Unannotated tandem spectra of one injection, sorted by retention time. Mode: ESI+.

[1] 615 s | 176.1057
135.0791 999; 176.1056 653; 134.0713 553; 82.0531 355; 95.0608 224; 94.0530 162; 108.0685 95; 161.0820 94; 136.0855 92; 93.0451 85; 153.0895 81; 120.0557 70; 122.0714 50; 136.0740 45; 83.0609 40; 149.0820 36; 97.0765 35; 148.0867 33; 137.0820 32; 109.0768 28; 96.0690 28; 81.0453 28; 110.0716 26; 107.0606 25; 109.0398 24; 108.0568 23.

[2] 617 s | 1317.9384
1317.9333 999; 103.0758 340; 147.1032 99; 309.2830 52; 255.2349 33; 89.0609 28; 447.3570 25; 399.7370 24; 104.0803 23; 169.0091 20; 139.9730 18.

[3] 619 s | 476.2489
155.0701 999; 200.2371 988; 433.2064 810; 173.0809 271; 201.2405 236; 434.2103 219; 217.1079 187; 389.1868 139; 111.0455 125; 156.0758 88; 433.1529 39; 83.0502 35; 130.1607 35; 261.1340 35; 129.0562 33; 83.0868 28; 127.0768 28; 166.8020 25; 137.0608 24; 214.1512 24; 85.0771 24; 441.3058 22; 90.9789 21.

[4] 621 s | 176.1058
135.0790 999; 176.1056 616; 134.0712 513; 82.0531 317; 95.0608 190; 94.0530 145; 108.0684 94; 136.0849 77; 161.0819 77; 153.0895 73; 93.0451 70; 120.0557 56; 122.0714 40; 136.0739 35; 83.0609 29; 110.0716 26; 137.0820 26; 148.0867 25; 109.0399 25; 97.0765 25; 149.0820 24; 96.0690 24; 107.0606 21; 81.0452 21; 109.0768 20.

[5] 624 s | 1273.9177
1273.9083 999; 103.0757 449; 147.1032 87; 89.0609 43; 310.2848 39; 309.2835 38; 311.2932 30; 661.3577 27; 1054.3206 25; 326.6924 24; 356.9839 23; 89.9744 21; 528.3649 21.

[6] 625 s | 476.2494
200.2371 999; 155.0702 952; 433.2068 761; 201.2407 239; 173.0805 238; 434.2093 212; 217.1073 173; 389.1865 135; 111.0452 90; 156.0753 47; 129.0558 39; 261.1364 31; 103.0768 30; 130.1600 29; 83.0501 23; 283.8580 21; 409.1468 21.

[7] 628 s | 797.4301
103.0757 999; 147.1014 206; 89.0602 127; 147.0470 85; 95.0163 84; 225.0427 73; 133.0860 70; 91.0577 56; 299.0620 55; 104.0791 53; 167.0557 44; 191.0759 34; 145.0694 33; 87.0453 31; 195.0529 27; 239.0983 25; 309.2823 24; 285.0122 24; 189.0962 24; 177.1147 23; 165.0593 22.

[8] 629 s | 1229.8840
1229.8840 999; 103.0756 252; 147.1023 71; 309.2815 49; 310.2801 37; 947.6260 24; 89.0605 23; 95.0166 22; 311.2925 22; 605.4677 18; 133.0860 17; 717.1517 16; 955.7040 16; 948.6342 16; 290.9213 15; 587.9861 15; 78.8753 14; 138.0731 13; 80.0983 11; 78.8703 11.

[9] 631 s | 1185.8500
1185.8552 999; 103.0757 277; 903.6144 61; 147.1032 61; 309.2845 57; 89.0611 45; 310.2869 40; 312.3015 23; 311.2968 21; 95.0169 16; 437.0185 12; 435.8685 11; 831.5911 10; 406.7644 10; 329.9392 10; 154.9242 9; 95.0868 9; 91.0586 9; 109.9691 9; 87.0449 8.

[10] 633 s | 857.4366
103.0757 999; 147.1014 183; 89.0602 126; 133.0860 64; 147.0472 63; 299.0664 62; 95.0173 58; 91.0587 55; 225.0464 54; 104.0803 53; 87.0454 48; 167.0578 43; 309.2813 30; 145.0690 29.

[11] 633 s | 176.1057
135.0791 999; 176.1056 680; 134.0713 529; 82.0531 389; 95.0608 224; 94.0530 153; 136.0856 98; 108.0685 98; 161.0819 95; 153.0895 80; 93.0451 79; 120.0557 70; 136.0741 47; 122.0714 42; 83.0609 42; 110.0716 34; 148.0867 33; 149.0822 33; 96.0689 32; 137.0822 31; 97.0764 28; 107.0607 27; 109.0398 27; 109.0768 26; 81.0453 25; 108.0568 21; 150.1024 21; 137.0946 20.

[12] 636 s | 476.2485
155.0702 999; 200.2370 908; 433.2060 819; 434.2105 264; 201.2405 237; 173.0809 197; 217.1075 196; 389.1883 139; 111.0454 96; 156.0755 88; 83.0503 44; 85.0772 30; 130.1602 29; 390.1874 28; 129.0557 26; 400.1161 25; 172.8553 24; 91.9296 24; 158.0627 20.

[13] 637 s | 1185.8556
1185.8563 999; 103.0756 331; 309.2840 55; 310.2870 55; 147.1031 53; 311.2940 36; 89.0608 24; 904.6119 22; 903.6307 16; 1004.3833 16; 199.2422 16; 147.0490 15; 232.8261 14; 225.0464 14; 592.7092 13; 500.5093 13; 323.0335 13; 167.0578 13; 155.8598 13; 240.1001 13.

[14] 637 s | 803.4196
103.0757 999; 147.1015 247; 89.0601 204; 309.2832 98; 95.0172 84; 133.0874 82; 147.0492 81; 299.0658 76; 225.0461 75; 281.2501 41; 167.0563 38; 104.0798 36; 447.3518 34; 91.0586 33; 191.0754 29; 200.2392 28; 115.0765 27; 87.0449 26; 145.0688 26; 148.1056 24; 195.0534 23; 189.0966 22; 83.0866 22; 133.0690 22; 160.0942 20; 239.0981 20; 169.0366 20.

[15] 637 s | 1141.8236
1141.8289 999; 103.0757 347; 147.1033 61; 309.2837 39; 311.2937 26; 310.2854 21; 859.5899 20; 89.0608 19; 133.0869 17; 860.5814 15; 227.0240 14; 95.0174 14; 312.3022 14; 923.3798 12; 195.0523 11; 958.2681 11; 87.0449 11; 147.0479 11; 639.3727 10; 532.5590 9.

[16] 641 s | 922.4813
103.0757 999; 147.1015 206; 270.3201 102; 89.0600 90; 225.0437 75; 147.0471 71; 299.0669 67; 95.0173 49; 104.0801 45; 133.0875 45; 91.0588 44; 359.0334 38; 285.0134 31; 87.0450 30; 447.3508 21.

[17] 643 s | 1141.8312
1141.8289 999; 103.0757 286; 147.1030 60; 309.2848 46; 89.0609 43; 859.5937 19; 311.2960 19; 95.0171 18; 310.2863 17; 592.3898 15; 658.9373 15; 299.0667 14; 147.0488 14; 104.0797 13; 312.3029 12; 87.0452 11; 133.0872 11; 229.9658 10.

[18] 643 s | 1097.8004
1097.8036 999; 103.0757 333; 147.1020 68; 89.0611 42; 816.5560 33; 104.0799 20; 447.3509 15; 91.0586 14; 147.0485 14; 815.5613 12; 1071.8218 12; 133.0872 12; 979.4608 11; 529.7587 11; 802.0781 11; 651.9590 10; 441.1301 10; 709.9902 10; 167.0566 10.

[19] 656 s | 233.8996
188.0915 999; 173.0807 648; 155.0700 499; 217.1066 449; 84.9602 420; 155.9746 382; 111.0456 358; 214.9166 313; 116.9720 264; 171.0651 227; 115.9641 223; 212.9221 219; 196.9095 206; 128.0722 198; 101.0612 188; 129.0561 182; 194.9138 145; 113.9652 137; 102.9715 128; 83.0502 123; 189.0974 71; 179.1090 70; 118.9684 69; 100.0768 68; 120.9817 63; 117.9983 59; 116.0715 54; 110.0724 51; 156.9763 50; 99.9884 50; 88.0230 49; 133.9755 46; 137.9650 41; 139.9890 40; 151.0986 39; 89.0610 36.

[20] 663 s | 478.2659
155.0702 999; 433.2059 669; 217.1087 152; 84.9604 147; 111.0450 117; 232.9307 79; 250.9425 76; 173.0823 66; 175.8755 60; 310.8489 60; 168.1334 56; 97.1177 48.

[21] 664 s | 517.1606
517.1588 999; 251.0798 728; 273.0651 343; 361.1239 199; 163.0299 175; 291.0808 72; 255.0554 52; 467.3872 47; 416.0482 45; 103.0767 44; 317.0923 41; 239.8574 41; 401.2181 40; 96.8578 32.

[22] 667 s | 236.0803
236.0802 999; 213.9224 938; 155.0701 732; 163.0275 333; 214.0854 251; 201.9256 240; 183.9118 203; 203.9381 187; 193.0972 162; 169.9326 145; 173.0810 141; 231.9330 137; 181.0619 114; 111.0445 111; 181.0384 107; 113.9653 106; 159.0689 91; 214.9255 87; 219.9366 86; 84.9609 83; 155.9766 79; 159.0350 78; 83.0504 70; 172.0592 70; 229.0781 67; 185.9306 67; 129.0559 49; 131.9749 45; 111.0816 37; 83.0868 35; 137.0133 34; 119.0029 34; 101.0608 32; 226.8960 32; 156.0751 32; 217.1098 31.

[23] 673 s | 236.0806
213.9224 999; 236.0804 380; 155.0701 314; 201.9225 267; 203.9383 219; 183.9119 215; 231.9327 161; 169.9326 155; 214.0889 132; 163.0275 124; 193.0969 119; 219.9327 93; 155.9750 87; 214.9264 80; 173.0827 73; 113.9651 69; 111.0457 67; 181.0407 66; 185.9303 60; 226.8968 51; 156.0755 45; 131.9749 39; 208.8850 26; 229.0777 26; 124.0474 25; 213.8915 24; 181.0638 23; 159.0688 23; 159.0348 23; 217.1095 22; 172.0581 22; 89.0605 22; 129.0562 22; 83.0503 21; 84.9608 20.

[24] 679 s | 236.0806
213.9224 999; 236.0801 244; 201.9225 238; 203.9383 204; 169.9328 196; 155.0702 184; 231.9327 179; 183.9147 178; 219.9326 95; 163.0300 88; 214.9229 76; 193.0968 72; 214.0853 65; 173.0810 58; 111.0455 43; 185.9305 40; 213.8934 39; 181.0403 29; 217.1101 28; 159.0685 25.

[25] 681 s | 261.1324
155.0702 999; 173.0808 336; 261.1324 310; 237.9079 192; 114.0917 170; 111.0443 163; 83.0497 115; 127.0755 109; 129.0547 102; 149.0253 95; 156.0756 87; 224.9017 85; 256.8902 65; 226.8972 64; 217.1102 63; 208.8863 55; 84.9610 55; 113.9651 54; 113.0613 53; 255.9223 49; 89.0606 40; 255.8853 31; 206.8902 30; 228.8924 29; 131.9749 29; 256.8548 28; 87.0453 24; 158.1197 21; 101.0607 21.

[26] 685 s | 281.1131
219.0761 999; 231.8991 478; 237.0867 395; 259.8946 325; 89.0602 322; 193.0974 319; 236.8821 306; 107.0706 286; 208.8835 261; 253.8803 213; 175.0501 158; 220.0796 156; 241.8876 149; 147.0572 103; 226.8969 93; 213.8898 74; 257.8797 64; 113.9648 38; 249.9132 35; 133.0879 34; 218.8707 33; 224.8817 33; 229.9066 32; 149.0719 32; 238.0935 31; 121.0771 28; 210.9028 27; 254.8912 27; 149.0249 25; 257.9040 25; 234.8859 24; 206.8905 24; 215.9051 24; 197.8925 22; 95.0865 22; 150.0274 21.

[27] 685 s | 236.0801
213.9224 999; 201.9224 262; 203.9382 206; 169.9328 191; 183.9120 185; 236.0801 167; 231.9330 167; 155.0702 140; 219.9325 84; 214.9229 77; 163.0274 71; 185.9279 49; 193.0969 48; 214.0857 47; 173.0810 46; 111.0455 34; 213.8936 34; 156.0753 25; 181.0403 22; 217.1099 21; 181.0638 20.

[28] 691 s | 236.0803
213.9224 999; 201.9257 239; 203.9383 205; 236.0803 194; 183.9121 186; 231.9328 170; 169.9327 168; 155.0723 136; 219.9331 116; 214.9267 75; 185.9277 62; 214.0860 59; 163.0275 56; 173.0832 50; 193.1003 39; 213.8939 34; 111.0455 29; 186.9380 23; 217.1101 23; 159.0690 22; 113.9652 21.

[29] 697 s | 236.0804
213.9224 999; 201.9225 270; 203.9383 224; 183.9119 200; 169.9327 175; 236.0804 164; 231.9330 160; 155.0701 129; 219.9327 128; 214.9266 82; 163.0277 64; 185.9280 58; 214.0888 56; 173.0811 39; 193.1002 35; 111.0455 28; 181.0644 27; 195.9151 23; 186.9380 22.

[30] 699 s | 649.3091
155.0723 999; 217.1104 361; 173.0832 333; 156.0745 110; 111.0453 82; 562.2753 59; 398.9334 55; 282.9305 51; 122.9817 49; 101.9365 48; 97.9603 41.

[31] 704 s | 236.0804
213.9224 999; 201.9223 250; 203.9383 224; 183.9121 208; 236.0803 200; 231.9328 179; 155.0701 160; 169.9328 159; 219.9331 115; 214.9260 84; 163.0275 76; 185.9281 66; 193.0976 45; 214.0851 41; 173.0832 37; 213.8938 33; 111.0455 33; 186.9382 29; 84.9607 24; 181.0642 24; 156.0756 20.

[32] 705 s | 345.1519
345.1520 999; 155.0703 198; 322.8676 161; 173.0817 59; 309.8580 53; 217.1079 42; 294.8705 37; 304.8549 32; 132.8401 27.

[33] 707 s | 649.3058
155.0702 999; 217.1101 293; 173.0827 238; 548.4727 64; 117.0664 52; 83.0506 51; 179.1931 51; 202.9369 49; 179.8952 46.

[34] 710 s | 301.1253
301.1251 999; 251.8851 269; 224.9009 228; 254.8510 77; 269.8537 70; 206.8897 63; 256.8551 61; 155.0716 55; 113.9642 43; 277.8657 43; 173.0836 35.

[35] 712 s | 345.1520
345.1512 999; 155.0717 156; 322.8686 142; 173.0823 63; 294.8726 51; 84.9606 37; 112.1015 30; 107.1270 30; 309.8600 29; 291.2891 26; 81.8890 22.

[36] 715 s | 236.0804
213.9224 999; 201.9224 234; 236.0802 213; 203.9381 208; 183.9118 184; 155.0702 177; 169.9329 164; 231.9330 158; 219.9364 110; 163.0276 90; 214.9263 66; 214.0856 64; 173.0833 50; 193.0978 49; 185.9277 49; 111.0456 40; 213.8944 34; 177.0565 24; 181.0636 22; 83.0503 22; 232.9369 21.

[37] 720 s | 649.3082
155.0703 999; 217.1103 261; 173.0832 215; 111.0448 118; 649.3110 88; 156.0742 59; 451.8048 45; 320.3362 43; 293.7223 43; 292.1861 42; 186.0552 41; 279.8267 38; 79.9260 37.

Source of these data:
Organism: Homo sapiens
Instrument: Q Exactive
Preparation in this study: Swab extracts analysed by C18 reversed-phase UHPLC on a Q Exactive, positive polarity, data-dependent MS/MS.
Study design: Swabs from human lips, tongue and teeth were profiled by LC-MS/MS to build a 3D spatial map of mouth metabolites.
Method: C18 RP-UHPLC, Q Exactive, positive mode
Material: mouth swab
Dataset: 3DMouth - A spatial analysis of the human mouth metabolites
